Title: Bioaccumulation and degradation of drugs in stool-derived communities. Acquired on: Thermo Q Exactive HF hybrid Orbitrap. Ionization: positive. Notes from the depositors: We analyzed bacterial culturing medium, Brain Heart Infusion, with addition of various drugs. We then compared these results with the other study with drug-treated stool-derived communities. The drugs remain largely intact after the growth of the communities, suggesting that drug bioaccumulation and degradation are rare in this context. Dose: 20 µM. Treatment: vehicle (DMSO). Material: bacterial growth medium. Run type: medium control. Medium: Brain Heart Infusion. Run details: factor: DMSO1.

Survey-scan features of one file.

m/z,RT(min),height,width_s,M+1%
525.316,3.02,5.3e5,5,-
448.239,3.02,5.2e5,3,-
418.205,3.02,4.8e5,4,-
459.257,3.02,4.1e5,3,-
256.645,3.02,3.9e5,2,-
211.642,3.02,3.8e5,2,-
487.242,3.02,3.7e5,2,-
387.713,3.02,2.9e6,2,37
205.119,3.02,1.7e6,3,-
551.232,3.02,1.4e6,2,26
213.208,3.02,1.1e6,4,-
377.203,3.02,1.1e6,2,-
237.176,3.02,7.9e5,3,-
360.199,3.02,7.6e5,4,-
618.309,3.02,7.6e5,2,29
244.124,3.02,7.3e5,2,-
315.688,3.02,6.3e5,3,-
803.379,3.02,6.1e5,2,-
363.199,3.02,5.8e5,2,-
287.673,3.02,5.1e5,2,-
408.210,3.02,4.1e5,5,-
489.225,3.02,3.9e5,3,-
390.210,3.02,3.8e5,3,-
434.237,3.02,3.7e5,2,-
397.256,3.03,4.7e6,2,21
591.294,3.03,4.5e6,2,56
199.132,3.03,2.0e6,2,16
325.148,3.03,1.6e6,2,37
201.645,3.03,1.5e6,4,14
404.227,3.03,1.4e6,2,27
271.104,3.03,1.2e6,3,-
380.203,3.03,1.2e6,3,-
526.773,3.03,1.1e6,2,50
376.220,3.03,1.1e6,4,-
237.164,3.03,8.9e5,5,-
402.283,3.03,8.3e5,3,-
273.174,3.03,8.2e5,3,35
272.682,3.03,7.1e5,3,-
383.241,3.03,6.4e5,5,-
258.679,3.03,6.4e5,2,-
489.115,3.03,6.0e5,2,-
287.177,3.03,5.9e5,3,-
238.155,3.03,5.3e5,3,-
294.690,3.03,4.8e5,2,-
542.774,3.03,4.6e5,2,-
298.685,3.03,4.6e5,2,-
287.681,3.03,3.9e5,3,-
321.209,3.03,3.7e5,2,-
405.198,3.03,3.5e5,2,-
278.682,3.03,3.5e5,2,-
404.214,3.04,4.4e6,2,14
290.146,3.04,4.1e6,2,-
289.162,3.04,3.6e6,3,-
374.277,3.04,1.7e6,2,15
295.150,3.04,1.5e6,3,15
266.166,3.04,1.5e6,3,24
335.193,3.04,1.5e6,2,19
332.193,3.04,1.3e6,3,-
187.642,3.04,1.2e6,3,-
252.163,3.04,1.1e6,3,19
432.221,3.04,8.3e5,2,-
391.194,3.04,7.5e5,2,-
252.169,3.04,6.6e5,4,-
366.213,3.04,6.3e5,2,-
319.173,3.04,6.1e5,2,-
307.206,3.04,5.3e5,2,-
294.677,3.04,4.6e5,4,34
347.168,3.04,4.3e5,2,-
392.215,3.04,4.2e5,2,-
98.594,3.04,4.1e5,5,-
411.246,3.04,3.8e5,2,-
301.685,3.04,3.5e5,5,-
286.685,3.04,3.5e5,4,53
419.213,3.04,3.5e5,2,-
517.335,3.04,3.3e6,2,27
518.266,3.04,2.0e6,2,62
362.204,3.04,1.9e6,2,-
146.165,3.04,1.6e6,3,-
363.188,3.04,1.5e6,2,-
291.167,3.04,1.0e6,2,-
623.216,3.04,6.6e5,2,-
410.214,3.04,5.5e5,2,-
351.717,3.04,3.5e5,2,-
390.199,3.05,1.8e6,2,-
391.182,3.05,8.0e5,3,-
551.195,3.05,5.3e5,2,-
265.675,3.05,5.2e5,4,-
251.671,3.05,4.3e5,2,-
309.695,3.05,4.3e5,3,-
291.156,3.05,4.2e5,3,-
388.712,3.05,3.5e5,4,-
349.172,3.06,2.3e6,2,14
259.628,3.06,1.5e6,3,22
173.134,3.06,1.1e6,2,-
238.166,3.06,7.5e5,3,28
377.167,3.06,6.5e5,2,-
401.896,3.06,5.7e5,2,55
515.264,3.06,5.4e5,2,66
518.247,3.06,5.1e5,2,-
401.263,3.06,4.9e5,3,42
